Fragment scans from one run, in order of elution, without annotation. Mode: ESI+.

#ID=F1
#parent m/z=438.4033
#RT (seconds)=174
# m/z | Relative intensity
57.072 | 2
59.062 | 23
89.061 | 20
133.084 | 9
133.092 | 8
149.022 | 5
151.091 | 5
177.117 | 17
195.035 | 8
239.148 | 100
257.966 | 2
403.308 | 8
421.346 | 64
438.400 | 32

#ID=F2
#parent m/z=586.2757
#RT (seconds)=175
# m/z | Relative intensity
243.962 | 9
243.980 | 4
257.988 | 3
261.969 | 2
445.269 | 7
488.309 | 13
525.224 | 100
526.254 | 55
526.293 | 4
586.276 | 69

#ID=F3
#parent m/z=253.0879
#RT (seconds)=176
# m/z | Relative intensity
59.063 | 41
88.938 | 3
114.954 | 3
116.968 | 75
134.978 | 6
152.990 | 3
195.036 | 100
253.090 | 14

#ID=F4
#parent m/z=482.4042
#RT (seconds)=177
# m/z | Relative intensity
89.060 | 10
133.086 | 25
177.115 | 7
195.124 | 5
283.057 | 3
283.171 | 77
339.289 | 28
341.300 | 13
424.429 | 11
447.280 | 48
465.377 | 33
482.399 | 100

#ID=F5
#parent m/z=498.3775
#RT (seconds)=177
# m/z | Relative intensity
59.065 | 42
196.048 | 38
217.008 | 80
336.333 | 100

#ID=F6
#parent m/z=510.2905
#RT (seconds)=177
# m/z | Relative intensity
167.982 | 10
184.071 | 3
449.239 | 50
510.294 | 100

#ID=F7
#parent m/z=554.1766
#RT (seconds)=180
# m/z | Relative intensity
73.048 | 4
207.032 | 11
223.063 | 29
225.044 | 4
265.021 | 3
266.999 | 20
268.978 | 3
281.051 | 24
285.011 | 7
297.083 | 6
299.057 | 4
341.020 | 4
355.071 | 82
371.101 | 100
429.095 | 3
445.121 | 5
519.133 | 6
537.151 | 6
554.176 | 23

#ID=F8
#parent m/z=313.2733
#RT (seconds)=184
# m/z | Relative intensity
57.073 | 3
67.056 | 4
81.073 | 3
83.087 | 4
91.055 | 64
93.071 | 3
95.087 | 5
109.103 | 4
123.117 | 4
135.118 | 3
149.023 | 77
151.109 | 3
205.086 | 16
217.201 | 7
225.221 | 79
235.207 | 9
239.073 | 3
253.217 | 100
271.225 | 5
271.939 | 4
296.199 | 3
313.274 | 23

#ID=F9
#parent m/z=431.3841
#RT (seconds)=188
# m/z | Relative intensity
116.967 | 25
134.979 | 4
195.037 | 70
237.081 | 100
431.390 | 9

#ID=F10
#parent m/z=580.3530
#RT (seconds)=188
# m/z | Relative intensity
116.969 | 11
134.977 | 3
195.035 | 100
542.537 | 2
580.350 | 14

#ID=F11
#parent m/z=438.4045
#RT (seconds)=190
# m/z | Relative intensity
59.063 | 13
89.060 | 18
125.099 | 2
133.085 | 21
133.096 | 3
149.020 | 4
177.110 | 8
195.034 | 8
195.053 | 2
195.123 | 3
239.149 | 100
257.960 | 6
274.979 | 3
378.055 | 2
403.242 | 7
403.294 | 2
421.267 | 4
421.351 | 55
421.382 | 6

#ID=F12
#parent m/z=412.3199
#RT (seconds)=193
# m/z | Relative intensity
59.062 | 5
149.024 | 5
217.018 | 95
218.020 | 100
275.259 | 13
293.004 | 2
310.979 | 5
323.313 | 18
324.315 | 11
330.244 | 15
337.330 | 3
338.331 | 3
338.338 | 7
351.317 | 5
352.311 | 71
377.303 | 2
377.344 | 8
395.292 | 7
395.383 | 3
395.394 | 15

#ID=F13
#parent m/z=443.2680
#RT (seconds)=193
# m/z | Relative intensity
309.211 | 49
323.226 | 100
327.220 | 13
341.238 | 42
383.247 | 29
401.256 | 8
443.272 | 48

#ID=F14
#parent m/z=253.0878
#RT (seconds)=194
# m/z | Relative intensity
59.063 | 41
88.938 | 4
114.953 | 2
116.968 | 76
134.979 | 5
152.988 | 3
195.036 | 100
253.089 | 12

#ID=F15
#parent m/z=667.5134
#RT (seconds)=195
# m/z | Relative intensity
309.213 | 15
323.229 | 36
327.220 | 10
341.238 | 19
383.246 | 8
563.273 | 2
607.492 | 39
625.501 | 2
649.546 | 2
667.522 | 100

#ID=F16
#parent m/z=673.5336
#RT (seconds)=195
# m/z | Relative intensity
329.243 | 100
367.285 | 17
389.260 | 9
613.524 | 4
631.489 | 2
673.536 | 48

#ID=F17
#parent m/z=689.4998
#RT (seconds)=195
# m/z | Relative intensity
329.244 | 5
345.217 | 4
405.229 | 12
629.478 | 100
647.481 | 14
647.500 | 2
689.496 | 23

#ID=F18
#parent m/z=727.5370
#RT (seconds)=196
# m/z | Relative intensity
309.210 | 14
323.226 | 11
327.221 | 6
341.235 | 6
383.249 | 9
443.268 | 24
607.501 | 18
625.508 | 2
667.515 | 100
685.520 | 3
727.538 | 9

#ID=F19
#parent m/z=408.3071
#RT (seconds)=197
# m/z | Relative intensity
81.021 | 14
94.027 | 9
136.073 | 7
149.025 | 6
150.090 | 11
164.105 | 9
178.120 | 15
192.136 | 5
195.121 | 6
206.150 | 12
220.165 | 13
221.173 | 87
222.183 | 10
236.164 | 9
249.203 | 9
250.177 | 100
266.173 | 34
278.206 | 8
320.294 | 9
362.303 | 31
391.358 | 6
408.308 | 54

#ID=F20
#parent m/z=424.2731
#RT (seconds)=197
# m/z | Relative intensity
71.088 | 4
96.990 | 2
133.086 | 4
239.143 | 3
239.154 | 3
323.225 | 100
341.240 | 48
342.207 | 8
383.230 | 2
383.244 | 8
401.263 | 4
401.290 | 7
407.327 | 4
424.272 | 10

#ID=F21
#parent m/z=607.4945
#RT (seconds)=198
# m/z | Relative intensity
217.018 | 12
217.026 | 5
218.020 | 6
219.013 | 6
323.226 | 100
341.233 | 20
341.249 | 10
359.242 | 2
412.834 | 9
413.052 | 13
485.250 | 11
487.206 | 10
545.256 | 3
547.260 | 11
563.249 | 10
581.270 | 5

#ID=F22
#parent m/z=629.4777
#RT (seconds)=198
# m/z | Relative intensity
345.211 | 3
552.313 | 4
585.234 | 4
629.476 | 100

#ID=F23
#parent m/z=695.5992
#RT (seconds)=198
# m/z | Relative intensity
59.063 | 2
217.015 | 26
329.245 | 6
350.303 | 12
351.308 | 100
411.046 | 28
695.604 | 3

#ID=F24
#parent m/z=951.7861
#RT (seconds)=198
# m/z | Relative intensity
309.214 | 3
323.222 | 3
323.233 | 3
341.243 | 6
607.491 | 14
607.512 | 10
667.515 | 100
667.552 | 7
685.530 | 6
891.753 | 34
951.779 | 26

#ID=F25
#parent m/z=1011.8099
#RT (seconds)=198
# m/z | Relative intensity
309.215 | 3
327.211 | 3
401.266 | 5
443.168 | 4
667.518 | 100
685.530 | 9
726.295 | 2
727.515 | 3
727.542 | 8
951.706 | 6
951.738 | 14
951.800 | 5
975.661 | 4
1011.806 | 78

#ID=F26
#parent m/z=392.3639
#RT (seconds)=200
# m/z | Relative intensity
59.062 | 100
81.071 | 3
98.977 | 3
113.061 | 3
123.115 | 11
149.023 | 20
150.027 | 9
190.136 | 3
198.038 | 5
204.190 | 12
234.202 | 38
250.198 | 6
271.938 | 22
275.082 | 2
289.953 | 3
302.947 | 3
321.320 | 9
351.309 | 13
355.295 | 3
355.796 | 6
375.336 | 12
392.361 | 49

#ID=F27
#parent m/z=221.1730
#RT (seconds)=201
# m/z | Relative intensity
59.063 | 100
82.998 | 32
93.074 | 5
100.969 | 19
117.110 | 4
129.073 | 13
141.094 | 9
143.019 | 39
143.056 | 13
161.079 | 5
161.099 | 28
165.091 | 5
203.077 | 11
203.115 | 11

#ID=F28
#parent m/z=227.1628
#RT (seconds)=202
# m/z | Relative intensity
69.073 | 9
133.104 | 39
142.937 | 100
167.113 | 14
174.131 | 85
174.140 | 15
191.176 | 31
209.168 | 32
210.156 | 48

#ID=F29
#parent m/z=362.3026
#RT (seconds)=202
# m/z | Relative intensity
57.072 | 6
71.087 | 3
81.071 | 3
83.087 | 6
95.087 | 7
99.115 | 3
151.147 | 3
165.083 | 5
253.246 | 2
253.260 | 7
271.263 | 2
327.290 | 100
327.320 | 3
345.298 | 52
362.304 | 16

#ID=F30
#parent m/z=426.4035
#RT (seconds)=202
# m/z | Relative intensity
59.061 | 60
59.067 | 30
373.335 | 100
426.402 | 52

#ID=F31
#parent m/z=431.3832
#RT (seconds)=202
# m/z | Relative intensity
59.062 | 2
116.969 | 25
134.980 | 8
195.036 | 63
216.139 | 4
237.082 | 100
413.233 | 4
416.244 | 6

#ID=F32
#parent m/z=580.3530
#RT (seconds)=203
# m/z | Relative intensity
116.968 | 18
152.980 | 3
184.075 | 9
185.081 | 9
195.036 | 100
198.236 | 3
562.404 | 13
580.349 | 15

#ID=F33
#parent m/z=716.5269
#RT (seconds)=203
# m/z | Relative intensity
227.128 | 42
397.219 | 45
415.225 | 37
415.246 | 20
493.401 | 3
511.403 | 83
592.098 | 4
681.501 | 86
699.491 | 42
716.525 | 100

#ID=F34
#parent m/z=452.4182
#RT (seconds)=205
# m/z | Relative intensity
59.063 | 37
89.061 | 13
133.086 | 15
177.116 | 8
195.039 | 3
239.149 | 100
239.173 | 6
271.941 | 5
317.204 | 3
381.312 | 3
417.334 | 17
434.126 | 3
434.335 | 3
435.266 | 4
435.310 | 11
435.366 | 28
439.917 | 3

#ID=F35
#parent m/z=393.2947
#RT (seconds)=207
# m/z | Relative intensity
59.062 | 11
60.067 | 2
116.970 | 1
128.953 | 1
149.025 | 3
150.022 | 1
151.030 | 1
195.034 | 1
210.978 | 1
261.145 | 1
271.944 | 1
281.166 | 2
283.214 | 1
286.974 | 3
302.190 | 3
332.964 | 2
333.252 | 1
333.268 | 2
356.301 | 1
374.980 | 1
376.258 | 18
393.296 | 100

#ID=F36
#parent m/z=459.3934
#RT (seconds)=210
# m/z | Relative intensity
59.063 | 79
171.136 | 3
195.033 | 14
256.959 | 4
276.942 | 30
336.952 | 33
338.953 | 16
338.971 | 5
339.006 | 10
355.003 | 24
371.187 | 8
379.013 | 5
393.291 | 10
396.989 | 41
398.964 | 16
398.994 | 16
442.329 | 16
459.394 | 100

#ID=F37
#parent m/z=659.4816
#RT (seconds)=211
# m/z | Relative intensity
59.062 | 1
89.061 | 2
117.097 | 2
131.069 | 1
133.091 | 2
177.114 | 2
199.126 | 1
297.220 | 1
341.343 | 3
385.359 | 3
460.262 | 2
537.231 | 3
555.440 | 1
599.187 | 6
624.448 | 1
650.958 | 6
650.973 | 1
659.476 | 100

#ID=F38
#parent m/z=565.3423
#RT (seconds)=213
# m/z | Relative intensity
116.968 | 10
134.982 | 6
195.035 | 85
268.944 | 8
310.995 | 2
329.010 | 14
371.057 | 100
482.956 | 3
565.343 | 5

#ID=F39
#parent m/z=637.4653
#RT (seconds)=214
# m/z | Relative intensity
59.063 | 3
89.062 | 4
133.086 | 1
464.009 | 5
475.434 | 22
542.056 | 12
557.199 | 12
619.437 | 3
628.956 | 16
637.469 | 100

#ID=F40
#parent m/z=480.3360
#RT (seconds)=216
# m/z | Relative intensity
89.063 | 7
133.083 | 9
162.127 | 2
207.034 | 16
223.063 | 20
258.126 | 4
280.195 | 10
281.049 | 19
297.076 | 5
331.219 | 3
339.284 | 14
355.070 | 17
357.334 | 5
371.100 | 3
438.254 | 5
439.311 | 4
445.366 | 4
451.296 | 9
463.144 | 9
463.175 | 4
463.396 | 71
480.340 | 100

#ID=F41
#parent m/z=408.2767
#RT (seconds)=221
# m/z | Relative intensity
57.073 | 2
71.085 | 4
113.131 | 6
116.966 | 3
133.088 | 2
149.023 | 100
167.037 | 14
195.036 | 4
195.120 | 12
225.054 | 4
250.176 | 2
267.915 | 3
279.159 | 14
285.944 | 12
346.248 | 15
348.254 | 16
366.266 | 11
389.942 | 4
391.284 | 42
391.324 | 5
391.377 | 5
408.276 | 65

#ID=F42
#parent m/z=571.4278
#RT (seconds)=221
# m/z | Relative intensity
59.063 | 7
87.040 | 2
89.056 | 2
89.064 | 4
133.085 | 13
177.117 | 3
195.035 | 17
259.065 | 1
268.102 | 6
371.226 | 30
372.232 | 18
377.207 | 4
385.368 | 3
390.972 | 1
413.260 | 5
476.049 | 3
489.299 | 2
509.031 | 2
511.012 | 8
527.913 | 5
562.914 | 30
571.430 | 100

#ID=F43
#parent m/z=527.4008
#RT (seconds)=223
# m/z | Relative intensity
59.062 | 2
71.087 | 2
89.062 | 9
133.085 | 9
155.091 | 3
177.112 | 8
199.124 | 2
243.156 | 2
327.192 | 3
327.207 | 3
327.972 | 3
328.207 | 4
378.994 | 3
384.239 | 5
392.749 | 4
415.260 | 3
416.042 | 6
459.289 | 4
510.387 | 9
518.897 | 37
519.385 | 3
527.404 | 100

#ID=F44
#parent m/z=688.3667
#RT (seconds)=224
# m/z | Relative intensity
105.070 | 14
171.049 | 5
227.126 | 3
245.102 | 5
253.123 | 4
285.171 | 15
303.178 | 5
391.191 | 5
393.184 | 3
395.203 | 6
413.211 | 5
413.220 | 5
431.227 | 36
479.798 | 4
483.185 | 15
483.354 | 7
511.257 | 9
549.253 | 6
549.270 | 15
551.281 | 63
671.348 | 85
688.367 | 100

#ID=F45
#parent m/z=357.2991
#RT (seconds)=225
# m/z | Relative intensity
59.062 | 99
128.955 | 52
148.904 | 25
161.094 | 28
162.103 | 24
213.185 | 52
214.951 | 37
217.022 | 68
237.012 | 64
250.183 | 44
250.197 | 40
253.140 | 44
255.019 | 18
255.058 | 30
256.958 | 100
295.040 | 24
296.958 | 74
297.039 | 40
338.963 | 77
340.336 | 64
340.364 | 38
357.297 | 87

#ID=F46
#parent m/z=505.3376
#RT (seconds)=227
# m/z | Relative intensity
59.065 | 28
89.067 | 12
128.955 | 8
133.088 | 26
177.111 | 15
195.034 | 25
221.137 | 7
221.146 | 6
265.158 | 6
322.915 | 7
362.222 | 16
362.955 | 8
370.736 | 8
398.948 | 8
419.020 | 8
444.975 | 13
447.303 | 22
460.982 | 17
470.355 | 9
488.359 | 15
496.877 | 100
505.341 | 99

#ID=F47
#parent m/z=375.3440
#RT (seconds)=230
# m/z | Relative intensity
83.089 | 2
116.964 | 10
216.949 | 13
217.015 | 5
247.940 | 4
254.856 | 8
256.963 | 34
274.978 | 61
314.990 | 100
332.934 | 4
332.996 | 29

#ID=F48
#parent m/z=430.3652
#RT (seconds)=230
# m/z | Relative intensity
59.061 | 9
143.088 | 4
223.081 | 3
225.222 | 3
237.172 | 11
372.057 | 12
395.242 | 6
430.363 | 100

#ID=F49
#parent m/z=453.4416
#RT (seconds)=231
# m/z | Relative intensity
59.061 | 19
59.070 | 8
169.025 | 23
195.036 | 18
217.017 | 21
239.143 | 16
240.151 | 16
259.064 | 100
263.016 | 10
350.898 | 16
393.109 | 8
436.372 | 46
453.435 | 35

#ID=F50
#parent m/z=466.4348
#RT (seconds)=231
# m/z | Relative intensity
59.063 | 100
195.034 | 63
223.138 | 20
223.158 | 5
275.176 | 22
345.005 | 6
448.326 | 14
449.114 | 7
449.246 | 57
466.441 | 12

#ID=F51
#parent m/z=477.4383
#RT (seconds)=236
# m/z | Relative intensity
59.063 | 2
123.117 | 6
124.123 | 1
155.012 | 4
178.114 | 1
195.033 | 5
252.052 | 1
303.045 | 1
337.320 | 3
338.309 | 2
376.358 | 1
404.333 | 3
404.354 | 25
416.974 | 1
416.990 | 3
417.052 | 3
460.444 | 8
477.439 | 100

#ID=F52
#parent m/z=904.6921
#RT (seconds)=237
# m/z | Relative intensity
265.169 | 1
515.453 | 3
545.407 | 1
603.523 | 4
604.559 | 4
605.535 | 2
605.555 | 2
606.587 | 2
887.374 | 7
887.652 | 7
887.684 | 3
904.695 | 100

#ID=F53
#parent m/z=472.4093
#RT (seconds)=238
# m/z | Relative intensity
59.064 | 43
97.103 | 3
116.968 | 2
149.020 | 1
195.039 | 5
329.961 | 9
369.954 | 5
411.952 | 4
411.969 | 13
413.256 | 4
414.266 | 4
455.343 | 10
472.407 | 100

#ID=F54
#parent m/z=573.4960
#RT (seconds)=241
# m/z | Relative intensity
59.065 | 1
116.969 | 1
123.120 | 1
195.034 | 5
217.013 | 4
237.076 | 1
237.096 | 2
258.281 | 1
392.341 | 2
453.082 | 1
467.178 | 1
500.410 | 13
556.372 | 1
573.496 | 100

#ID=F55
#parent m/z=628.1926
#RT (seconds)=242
# m/z | Relative intensity
73.049 | 3
207.032 | 4
223.064 | 24
225.045 | 3
241.075 | 3
267.000 | 14
268.979 | 3
281.050 | 20
285.011 | 6
297.083 | 8
299.064 | 4
341.018 | 18
355.071 | 99
359.032 | 3
371.101 | 100
389.111 | 2
429.087 | 18
445.119 | 27
593.150 | 4
611.169 | 2
628.193 | 51

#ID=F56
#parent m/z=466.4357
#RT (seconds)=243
# m/z | Relative intensity
59.063 | 33
466.430 | 100

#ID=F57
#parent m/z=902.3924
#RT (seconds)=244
# m/z | Relative intensity
649.210 | 4
689.241 | 5
767.286 | 13
807.317 | 10
882.518 | 2
885.362 | 100
887.313 | 4
902.388 | 9

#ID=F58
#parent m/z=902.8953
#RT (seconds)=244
# m/z | Relative intensity
649.209 | 4
689.241 | 6
767.287 | 13
768.289 | 2
807.318 | 10
885.362 | 100
886.366 | 38
902.896 | 2

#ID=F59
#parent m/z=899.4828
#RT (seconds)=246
# m/z | Relative intensity
601.528 | 4
887.367 | 5
890.374 | 7
891.371 | 100

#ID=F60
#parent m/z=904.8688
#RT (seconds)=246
# m/z | Relative intensity
691.247 | 2
768.291 | 3
769.294 | 7
808.320 | 2
809.325 | 6
885.367 | 13
886.367 | 6
887.371 | 100
888.370 | 5
904.870 | 3

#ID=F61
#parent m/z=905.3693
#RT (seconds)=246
# m/z | Relative intensity
769.291 | 3
770.297 | 5
810.330 | 4
885.365 | 17
886.368 | 13
887.370 | 10
888.375 | 100

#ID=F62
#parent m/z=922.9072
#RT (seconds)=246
# m/z | Relative intensity
651.220 | 2
689.226 | 3
732.287 | 4
767.287 | 9
770.300 | 3
807.325 | 3
810.315 | 7
885.369 | 100
886.366 | 4
888.381 | 15
902.389 | 8
902.424 | 3
907.341 | 14
908.324 | 2
908.359 | 7

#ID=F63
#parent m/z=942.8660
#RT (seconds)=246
# m/z | Relative intensity
59.064 | 2
552.412 | 22
689.242 | 3
767.277 | 3
767.296 | 3
885.368 | 44
885.416 | 4
886.373 | 4
904.338 | 100
904.393 | 3
904.814 | 4
934.351 | 5
942.853 | 23
942.876 | 17

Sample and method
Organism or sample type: Mus musculus
Material: Sciatic Nerve
Method: positive ion mode
Health: diabetic
Genotype: db/db diabetic
Study: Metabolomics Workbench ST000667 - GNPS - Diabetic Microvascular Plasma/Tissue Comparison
